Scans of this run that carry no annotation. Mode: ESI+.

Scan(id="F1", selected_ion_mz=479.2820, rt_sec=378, peak_mz=[105.0708,109.1041,119.0854,133.1035,147.1139,149.0989,157.1006,159.1184,161.0973,161.1367,163.1153,163.1497,171.1201,173.0975,175.1135,175.1495,189.1657,190.1698,215.1469,245.2282,251.1834,308.2868,323.2671,341.3075,381.3116,382.3160,383.3099,479.2838], relInt=[4,4,5,12,5,5,7,4,13,12,7,10,4,4,11,4,9,4,5,17,4,4,4,5,100,25,4,4])

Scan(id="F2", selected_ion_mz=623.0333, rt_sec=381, peak_mz=[125.9960,247.9151,274.9224,289.9444,290.9277,311.9369,329.9539,331.9543,351.9648,353.9576,354.9620,371.9635,373.9677,391.9773,393.9707,395.9679,413.9691,415.9721,455.9864,457.9805,475.9975,476.9919,477.9885,478.9867,540.0057,541.0103,558.0179,623.0312], relInt=[6,5,4,11,4,4,6,15,7,6,4,4,7,4,26,6,19,15,15,8,28,4,36,5,100,12,35,86])

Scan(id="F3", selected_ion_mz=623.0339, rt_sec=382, peak_mz=[247.9319,274.9225,287.9489,288.9155,289.9406,291.9366,329.9550,331.9503,351.9618,352.9438,353.9537,371.9653,373.9569,391.9722,393.9695,395.9660,413.9822,415.9785,455.9914,457.9797,475.9891,477.9853,478.9836,540.0047,541.0072,558.0166,559.0229,623.0321], relInt=[4,5,7,5,9,5,5,15,13,5,7,6,6,5,20,10,25,12,27,7,23,42,5,100,15,39,6,81])

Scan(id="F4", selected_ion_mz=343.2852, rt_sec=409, peak_mz=[97.1040,117.0699,161.1331,184.0310,184.0733,185.0823,202.1049,223.0788,256.2634,264.2207,264.2733,265.2721,268.3023,327.0684], relInt=[5,6,5,13,100,6,5,6,5,5,43,21,6,6])

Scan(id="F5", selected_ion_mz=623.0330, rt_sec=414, peak_mz=[204.9771,289.9201,289.9460,329.9568,331.9572,332.9529,333.9501,351.9611,353.9567,371.9684,373.9702,393.9686,395.9675,413.9690,415.9735,416.9635,455.9865,457.9893,475.9889,477.9944,478.9909,494.0111,539.8322,540.0075,541.0132,558.0146,559.0256,623.0332], relInt=[7,5,6,5,11,4,5,7,5,4,6,21,8,14,15,4,18,10,15,42,6,4,5,100,12,31,5,85])

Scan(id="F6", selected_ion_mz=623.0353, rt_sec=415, peak_mz=[168.0075,274.9310,287.9461,291.9359,309.9557,329.9582,331.9563,332.9552,351.9580,352.9440,353.9537,354.9440,393.9697,395.9640,411.9822,413.9792,415.9749,455.9864,457.9812,475.9903,477.9921,494.0031,540.0054,541.0113,557.9374,558.0170,559.0131,623.0301], relInt=[4,4,4,6,4,5,11,4,15,5,7,4,28,7,4,14,13,17,9,25,32,6,100,13,4,31,4,83])

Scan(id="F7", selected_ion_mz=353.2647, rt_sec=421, peak_mz=[95.0908,98.9911,125.0017,184.0747,185.0743,256.2621,264.2680,265.2674], relInt=[2,2,13,100,4,6,45,9])

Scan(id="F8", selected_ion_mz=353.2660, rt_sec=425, peak_mz=[96.0807,98.9761,101.0315,103.0272,104.1127,109.0960,125.0044,184.0760,185.0823,256.2724,264.2676,265.2712,266.2522,308.2992,315.2732,331.2109,332.2263], relInt=[2,3,2,2,3,2,14,100,5,4,54,11,2,2,2,5,3])

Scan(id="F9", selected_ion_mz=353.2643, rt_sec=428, peak_mz=[96.0810,97.0680,97.1085,98.9861,104.1076,119.0549,125.0028,135.1173,166.0689,173.1376,184.0745,185.0798,195.1323,245.1610,247.2349,256.2685,264.2670,265.2664,266.2686,277.2217], relInt=[3,3,3,2,2,2,20,4,2,2,100,9,3,2,2,4,66,8,3,2])

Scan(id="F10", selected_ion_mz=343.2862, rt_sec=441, peak_mz=[95.0925,97.0960,111.1220,184.0246,184.0754,185.0812,209.2030,264.2697,265.2688,311.0938,341.3223], relInt=[9,6,6,6,100,11,5,60,5,6,5])

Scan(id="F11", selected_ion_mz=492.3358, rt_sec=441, peak_mz=[95.0858,105.0719,109.1055,111.0521,121.0995,123.1198,126.0246,127.0243,128.0235,135.1156,149.0929,149.1365,173.1394,176.0468,184.0508,190.0507,196.0270,208.0534,208.0711,218.0551,236.0585,281.2863,307.2603,307.2969,308.3043,414.3144,434.3177,456.3035], relInt=[5,5,7,5,9,9,100,7,6,17,6,8,5,5,5,9,6,6,6,6,13,6,6,24,6,7,5,5])

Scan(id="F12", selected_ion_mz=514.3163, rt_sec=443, peak_mz=[121.1076,126.0198,127.0206,137.0616,148.0069,149.9985,155.0914,172.0129,184.0812,193.0348,199.1512,208.0648,227.1411,241.1670,256.2621,263.1636,283.2626,337.2440,389.2701,389.3099,390.3016,462.2148,462.2540,478.3093,496.2928,514.3179], relInt=[4,4,4,4,100,4,5,4,4,4,5,6,5,5,7,4,6,12,4,7,5,6,7,5,11,65])

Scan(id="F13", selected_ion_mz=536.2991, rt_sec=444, peak_mz=[97.0988,132.9904,136.0454,136.0679,148.0031,184.0749,264.2546,271.0432,285.0053,342.2180,501.2541,502.2625,520.2599,534.4053,536.2928], relInt=[5,5,5,7,14,12,6,6,5,5,5,6,5,5,100])

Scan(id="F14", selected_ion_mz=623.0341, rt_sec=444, peak_mz=[168.0068,184.0771,204.9785,247.9334,269.9451,289.9430,329.9557,331.9489,332.9492,333.9484,349.9667,351.9623,352.9504,373.9653,393.9673,395.9638,413.9766,415.9710,455.9898,457.9827,475.9958,477.9861,496.0005,540.0084,540.9943,558.0192,559.0269,623.0307], relInt=[4,6,5,4,7,8,6,12,4,5,5,11,6,5,20,5,13,12,28,9,27,39,4,100,12,28,7,98])

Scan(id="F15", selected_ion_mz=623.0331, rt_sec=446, peak_mz=[184.0615,208.9654,269.9329,287.9452,289.9444,291.9457,311.9458,331.8943,331.9532,333.9464,351.9593,353.9578,371.9697,373.9630,393.9739,396.9542,411.9861,413.9761,415.9719,455.9867,457.9899,475.9982,477.9873,540.0072,541.0164,557.9412,558.0183,623.0320], relInt=[4,4,4,6,7,5,4,4,6,9,11,6,8,7,24,5,4,18,17,28,9,21,37,100,17,5,46,84])

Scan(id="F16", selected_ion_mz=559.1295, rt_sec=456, peak_mz=[135.1211,167.0365,184.0765,223.0690,224.0672,225.0501,226.0419,226.9990,227.0437,228.0462,268.9861,285.0127,286.0107,287.0058,288.0028,299.0227,299.0583,300.0361,300.0628,301.0328,301.0634,355.0738,356.0473,356.0772,357.0634,358.0551,504.3208,559.1302], relInt=[1,1,3,2,5,5,3,1,3,2,1,2,1,4,1,2,3,3,3,3,4,2,2,1,7,4,1,100])

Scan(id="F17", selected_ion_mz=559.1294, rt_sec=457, peak_mz=[169.0497,184.0705,223.0215,223.0604,224.0703,224.9866,225.0483,226.0458,226.9786,227.0463,269.9889,284.0208,285.0089,285.9891,286.0115,287.0033,288.0082,299.0681,300.0522,301.0495,302.0638,305.0147,356.0603,357.0079,357.0601,359.0451,361.0304,559.1295], relInt=[2,2,1,4,2,2,7,3,1,5,2,2,4,2,2,2,2,6,6,5,2,2,2,2,5,2,2,100])

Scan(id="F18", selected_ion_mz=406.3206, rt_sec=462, peak_mz=[95.0797,123.1247,184.0737,247.1685,264.2614,265.2473,265.2720,339.2175,406.3251], relInt=[6,7,100,6,38,9,12,10,10])

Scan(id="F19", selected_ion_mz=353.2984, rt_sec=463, peak_mz=[110.1058,125.0071,149.1364,166.0444,184.0278,184.0739,185.0735,186.0793,214.1041,264.2224,264.2670,265.2701], relInt=[4,7,4,3,4,100,3,3,3,7,40,10])

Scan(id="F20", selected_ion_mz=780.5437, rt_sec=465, peak_mz=[146.9857,147.9867,164.9990,173.1340,184.0752,185.0788,263.2481,264.2575,265.2515,271.1086,314.0896,339.2438,341.2966,385.2531,423.3214,431.2562,464.2854,542.4873,575.4949,577.5232,578.5117,597.4792,598.4698,599.4986,666.4733,721.4901,722.4673,723.4949], relInt=[22,4,7,5,100,5,4,3,4,4,3,4,3,4,4,5,3,8,5,4,3,14,4,8,5,6,5,3])

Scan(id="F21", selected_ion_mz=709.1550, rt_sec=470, peak_mz=[184.0745,185.0794,186.0812,709.1530], relInt=[100,16,11,11])

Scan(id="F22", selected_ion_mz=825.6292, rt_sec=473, peak_mz=[109.1057,135.1154,146.9866,184.0065,184.0757,185.0781,222.0147,225.1528,226.9556,253.2069,271.2065,305.9763,307.2421,355.2578,356.2548,363.3060,364.3017,373.2633,379.3226,381.3137,382.2993,383.3118,563.5514,627.5404,640.5901,641.5806,764.5964,768.6013], relInt=[2,4,4,4,100,9,4,3,4,3,3,6,2,8,3,15,9,5,3,19,3,4,2,3,8,2,4,2])

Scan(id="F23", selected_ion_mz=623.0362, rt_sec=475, peak_mz=[274.9319,287.9500,289.9448,291.9406,311.9494,329.9575,331.9558,349.9709,351.9637,352.9254,353.9641,373.9636,391.9657,393.9715,395.9411,395.9679,413.9775,415.9669,416.9648,455.9848,457.9849,475.9943,477.9849,478.9789,540.0069,541.0041,558.0175,623.0291], relInt=[6,7,9,7,5,5,9,6,11,6,7,6,6,24,5,8,16,11,6,16,6,30,38,6,100,13,32,66])

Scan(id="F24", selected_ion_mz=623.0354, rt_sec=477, peak_mz=[204.9740,245.9391,269.9352,274.9270,287.9505,289.9368,292.9252,331.9521,351.9609,352.9496,353.9559,373.9685,393.9606,395.9671,411.9836,413.9767,415.9716,416.9593,455.9795,457.9752,475.9904,477.9895,478.9802,540.0045,541.0010,558.0162,559.0165,623.0303], relInt=[7,6,7,6,6,7,6,11,12,6,12,7,27,8,7,24,17,8,31,12,31,44,8,100,13,30,7,96])

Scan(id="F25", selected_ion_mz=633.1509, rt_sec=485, peak_mz=[167.0553,199.0261,200.0290,201.0283,223.0664,224.0675,225.0457,226.0477,227.0437,284.9683,285.0140,286.0106,287.0172,299.0648,300.0214,300.0646,301.0532,302.0651,355.0707,356.0715,357.0660,358.0622,359.0326,360.0427,361.0179,630.3994,631.4089,633.1473], relInt=[2,6,1,1,2,4,3,2,2,1,3,2,2,4,1,2,5,1,2,2,4,2,2,1,2,3,1,100])

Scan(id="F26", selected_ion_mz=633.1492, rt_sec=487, peak_mz=[167.0566,184.0787,199.0239,223.0639,224.0616,225.0483,226.0408,227.0420,228.0367,286.0045,286.9990,299.0524,300.0592,301.0615,302.0602,303.0216,355.0680,356.0641,357.0619,358.0698,359.0182,359.0508,360.0293,361.0224,362.0299,362.9857,454.3697,633.1478], relInt=[3,2,7,3,2,3,2,2,1,1,2,5,2,5,2,2,4,3,6,2,3,2,2,2,2,2,2,100])

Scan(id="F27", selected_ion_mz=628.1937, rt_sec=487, peak_mz=[162.9979,165.0974,185.0740,199.0215,200.0243,223.0639,225.0404,226.0487,227.0404,281.0526,285.0082,286.0095,299.0628,300.0613,301.0617,303.0224,354.9970,355.0706,356.0680,357.0663,359.0000,359.0304,360.0288,371.1101,372.0777,373.0849,374.0757,453.3716], relInt=[10,10,9,96,12,87,41,16,13,16,48,22,85,19,12,17,9,100,33,21,14,34,13,14,9,17,11,10])

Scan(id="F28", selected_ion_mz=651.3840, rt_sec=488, peak_mz=[116.9997,132.9915,145.0002,148.0132,159.0063,163.0064,165.0932,176.0167,184.0709,184.8912,185.1347,193.0125,204.9749,205.0084,220.9817,221.0019,223.0154,224.0298,253.2733,264.2744,281.1519,452.3540,458.3674,471.2031,475.3508,651.3911], relInt=[6,21,6,6,16,12,5,5,9,5,6,6,5,16,5,12,16,6,6,9,5,8,5,5,9,100])

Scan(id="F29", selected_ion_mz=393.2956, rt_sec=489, peak_mz=[113.0551,125.0047,148.8944,149.0254,150.0206,184.0732,185.0753,255.2083,264.2650,281.1659,355.2743,393.2990], relInt=[4,5,5,100,13,47,5,6,20,6,4,35])

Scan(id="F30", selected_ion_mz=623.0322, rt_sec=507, peak_mz=[168.0050,269.9405,287.9388,289.9524,291.9404,309.9522,310.9874,311.9517,331.9503,333.9503,349.9759,351.9258,351.9652,353.9546,371.9626,393.9741,395.9564,413.9811,415.9742,416.9659,455.9854,457.9742,475.9976,477.9907,540.0076,541.0062,558.0152,623.0286], relInt=[4,5,8,11,6,5,4,7,10,6,5,5,6,8,5,25,6,16,19,5,25,5,19,46,100,10,28,71])

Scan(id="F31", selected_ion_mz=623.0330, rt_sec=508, peak_mz=[125.9950,204.9773,267.9422,269.9430,287.9478,289.9445,291.9426,292.9192,329.9688,331.9496,333.9486,349.9670,351.9584,373.9595,391.9780,393.9704,395.9707,413.9778,415.9708,455.9833,457.9800,475.9972,477.9914,540.0055,541.0046,558.0209,559.0278,623.0332], relInt=[9,7,6,8,6,11,7,5,6,16,8,6,12,12,6,23,8,17,26,23,7,20,45,100,16,36,8,71])

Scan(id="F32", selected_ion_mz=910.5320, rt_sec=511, peak_mz=[135.0092,146.9843,184.0775,199.0994,200.9632,211.0125,218.9291,258.1306,266.2578,266.9951,289.9726,300.2719,305.9114,305.9775,306.9760,494.8979,566.5445,567.5464,584.5219,586.4727,707.1801,708.1678,709.1354,709.4651,710.4974,791.5805,792.4954,910.5406], relInt=[6,11,26,6,6,7,6,7,8,9,6,9,10,100,26,6,18,8,12,9,9,10,7,7,6,6,8,11])

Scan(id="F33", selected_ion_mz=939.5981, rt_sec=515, peak_mz=[145.1078,146.9843,184.0705,185.0801,219.1809,296.9132,305.9227,305.9813,306.9825,331.0068,396.8351,421.2996,471.2371,472.2453,483.1638,529.2985,563.4039,661.3462,661.3859,663.4204,710.5098,768.5793,935.1663,935.7136,936.1531,937.5546,937.6066,939.5939], relInt=[1,2,6,2,2,1,1,9,4,1,1,1,2,1,1,1,2,2,2,1,1,3,2,1,1,3,3,100])

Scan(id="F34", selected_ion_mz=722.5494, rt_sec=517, peak_mz=[126.0268,135.1234,162.9189,164.9766,184.0010,184.0735,250.1061,415.3162,464.2370,464.2741,476.8424,542.4755,652.8849,666.4843,722.5529], relInt=[5,6,6,6,5,63,6,5,6,5,6,10,5,8,100])

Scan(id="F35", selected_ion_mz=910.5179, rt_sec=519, peak_mz=[104.1084,164.9182,184.0611,184.0755,200.9572,246.9097,248.2377,253.2389,264.2558,286.9324,290.0002,303.9601,305.9790,306.9803,307.9808,310.0089,321.2036,324.1925,362.9176,372.7888,498.7789,522.2935,527.1748,556.2448,630.2720,792.4456,792.5223,910.5143], relInt=[7,4,9,12,11,5,4,5,5,5,5,4,100,10,7,5,5,4,5,4,5,5,5,4,4,5,5,13])

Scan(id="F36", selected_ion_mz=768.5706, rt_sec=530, peak_mz=[119.0814,146.9847,158.9682,159.1145,164.9931,177.1317,184.0748,185.0820,192.0050,194.9983,208.0650,218.0437,242.8522,243.2130,274.0943,279.0915,288.1312,321.2645,341.2859,429.3121,464.2823,466.2864,563.5354,627.5657,709.4845,710.4517,710.5159,767.0450], relInt=[3,7,4,6,5,6,100,5,4,5,5,3,4,4,4,4,4,4,5,5,13,5,10,4,9,4,9,5])

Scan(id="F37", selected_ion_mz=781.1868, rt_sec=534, peak_mz=[146.9837,149.0450,167.0581,184.0752,223.0650,224.0701,225.0515,227.0453,286.0080,287.0172,297.0913,299.0597,300.0620,301.0255,301.0698,355.0698,356.0687,357.0673,358.0621,359.0250,360.0291,361.0228,373.0939,429.0839,430.0980,431.0822,526.2549,781.1865], relInt=[1,1,1,6,2,2,2,1,1,1,1,3,2,1,1,2,4,3,1,3,1,2,1,1,1,1,1,100])

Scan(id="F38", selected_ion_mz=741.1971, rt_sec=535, peak_mz=[135.0065,167.0568,168.0621,175.1507,184.0739,223.0620,225.0440,227.0483,239.0950,240.0999,241.0887,264.2423,281.0528,299.0618,300.0591,301.0641,303.0311,322.0883,344.9838,355.0648,356.0651,357.0547,359.0268,360.0266,361.0316,415.0340,416.0441,430.0840], relInt=[6,54,6,5,12,5,26,8,33,7,5,7,14,100,25,19,5,5,15,11,6,7,43,18,11,16,8,5])

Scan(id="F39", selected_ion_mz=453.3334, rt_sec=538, peak_mz=[109.1075,184.8893,187.0381,188.0417,189.0438,244.8596,257.9089], relInt=[5,8,100,14,10,6,5])

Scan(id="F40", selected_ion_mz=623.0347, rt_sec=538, peak_mz=[184.8934,204.9788,226.9546,289.9471,291.9381,292.9274,311.2957,331.9539,333.9600,349.9718,351.9586,372.9511,373.9682,393.9335,393.9747,394.9702,413.9696,415.9710,455.9881,457.9806,476.0011,477.9162,477.9887,540.0043,541.0079,558.0198,559.0184,623.0293], relInt=[6,7,6,11,6,7,7,21,8,6,13,6,8,12,31,6,17,20,31,8,34,8,30,100,18,32,7,90])

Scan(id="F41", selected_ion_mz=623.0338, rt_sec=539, peak_mz=[125.9924,226.9492,245.9310,287.9529,289.9414,329.9626,331.9558,333.9410,340.3584,351.9580,352.9399,393.9244,393.9706,395.9541,413.9812,415.9678,455.9579,455.9887,457.9755,475.9948,477.9898,478.9770,539.8946,539.9396,540.0043,541.0074,558.0161,623.0349], relInt=[7,8,10,11,12,8,9,6,7,18,7,7,22,7,14,21,9,22,8,20,43,6,6,13,100,11,33,73])

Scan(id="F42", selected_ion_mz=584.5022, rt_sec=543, peak_mz=[158.9672,248.0961,254.2888,264.2703,312.9992,323.2428,584.5003], relInt=[7,4,4,14,4,5,100])

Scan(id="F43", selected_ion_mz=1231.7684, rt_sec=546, peak_mz=[259.1653,260.1635,703.4230,937.5369,994.5642,1026.6194,1117.6149,1117.6605,1118.6362,1119.6508,1120.6533,1156.6931,1157.4984,1157.7004,1158.7008,1159.7131,1160.7048,1175.6271,1175.6940,1176.7008,1177.7236,1198.7727,1199.7714,1200.7461,1213.7657,1214.7787,1215.7374,1231.7747], relInt=[14,8,8,5,7,7,5,7,19,14,7,21,6,61,55,24,7,11,16,11,6,36,26,9,7,6,5,100])

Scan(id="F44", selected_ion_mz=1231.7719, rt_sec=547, peak_mz=[259.1742,260.1711,703.4055,954.5507,993.6288,994.6219,1117.6500,1118.6498,1119.6587,1120.6583,1156.6750,1157.6400,1157.7021,1158.4430,1158.6954,1159.7084,1160.7197,1175.6764,1175.7247,1176.6371,1176.7086,1177.6979,1198.7068,1198.7751,1199.6335,1199.7762,1200.7756,1231.7795], relInt=[10,16,10,15,9,8,17,37,25,20,19,43,61,11,66,29,9,15,19,11,12,8,15,39,9,24,11,100])

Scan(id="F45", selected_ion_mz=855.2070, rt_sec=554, peak_mz=[223.0684,225.0576,226.9475,232.9019,285.0092,285.9990,287.0057,297.0693,299.0591,300.0643,301.0399,303.0133,355.0726,356.0315,356.0768,357.0683,359.0270,360.0343,361.0298,363.0125,371.1024,372.1021,373.0789,374.0710,429.0962,431.0853,432.0825,855.2053], relInt=[2,1,1,1,1,1,1,1,3,1,1,1,4,1,4,3,2,1,2,1,3,2,2,1,1,1,1,100])

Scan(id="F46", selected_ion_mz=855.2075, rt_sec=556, peak_mz=[167.0604,223.0585,225.0443,227.0318,285.0070,286.0103,287.0116,299.0622,300.0586,301.0539,302.0547,303.0181,305.0091,355.0686,356.0696,357.0634,358.0641,359.0228,360.0246,361.0272,371.1049,372.1000,373.0935,374.0882,429.0844,430.1061,431.0923,855.2050], relInt=[1,1,1,1,1,1,1,2,1,1,1,1,1,3,3,2,1,2,1,1,1,1,1,1,1,1,1,100])

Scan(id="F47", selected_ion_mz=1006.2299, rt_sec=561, peak_mz=[158.9720,184.8895,226.9506,232.8995,299.0518,357.0552,374.0877,394.9376,421.2271,560.4952,561.5069,569.3701,569.4005,627.4528,709.1490,751.5278,1003.2404,1006.2370], relInt=[5,8,17,7,7,7,8,5,6,9,13,6,9,6,5,6,5,100])

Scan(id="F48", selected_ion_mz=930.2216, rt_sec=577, peak_mz=[158.9668,167.0527,168.9493,216.9300,226.9543,240.0959,241.0873,299.0283,300.0711,302.0308,323.1846,329.0315,355.0677,356.0709,357.0703,359.0260,361.0211,362.0311,371.0924,372.0849,411.1629,429.0947,489.6639,561.2814,751.5128,796.5666,927.7534,930.2308], relInt=[4,3,4,4,19,6,4,6,9,4,4,4,12,11,8,7,6,4,6,3,4,3,3,4,4,4,4,100])

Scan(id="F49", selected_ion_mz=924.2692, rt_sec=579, peak_mz=[167.0579,223.0214,223.0614,224.0661,225.0438,239.0938,285.0078,286.0058,297.0806,298.9982,299.0637,300.0637,355.0691,356.0691,357.0699,359.0210,360.0233,361.0280,371.0981,372.0937,373.0806,374.0866,415.0348,429.0862,430.0860,431.0865,445.1123,447.1053], relInt=[15,8,33,11,14,12,24,14,10,9,69,22,100,45,36,52,21,14,51,16,38,11,13,57,21,11,22,9])

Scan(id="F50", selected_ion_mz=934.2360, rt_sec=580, peak_mz=[146.9778,158.9668,200.9522,216.9321,226.9552,270.9836,294.9368,299.1292,340.9738,362.9285,373.1103,392.8943,464.1525,574.5102,672.5960,929.2414,930.2298,930.9593,931.1097,931.2261,932.0468,932.2271,934.2234], relInt=[3,3,2,6,14,4,2,2,2,4,2,3,2,3,3,3,54,3,14,100,7,70,20])

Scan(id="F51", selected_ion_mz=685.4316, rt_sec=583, peak_mz=[135.0034,158.9612,176.0621,216.9258,222.9796,226.9578,270.9870,274.9316,300.0467,396.8658,550.4835,685.4291], relInt=[1,1,2,2,1,2,2,1,1,1,1,100])

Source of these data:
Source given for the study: animalia
Acquired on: maXis
Preparation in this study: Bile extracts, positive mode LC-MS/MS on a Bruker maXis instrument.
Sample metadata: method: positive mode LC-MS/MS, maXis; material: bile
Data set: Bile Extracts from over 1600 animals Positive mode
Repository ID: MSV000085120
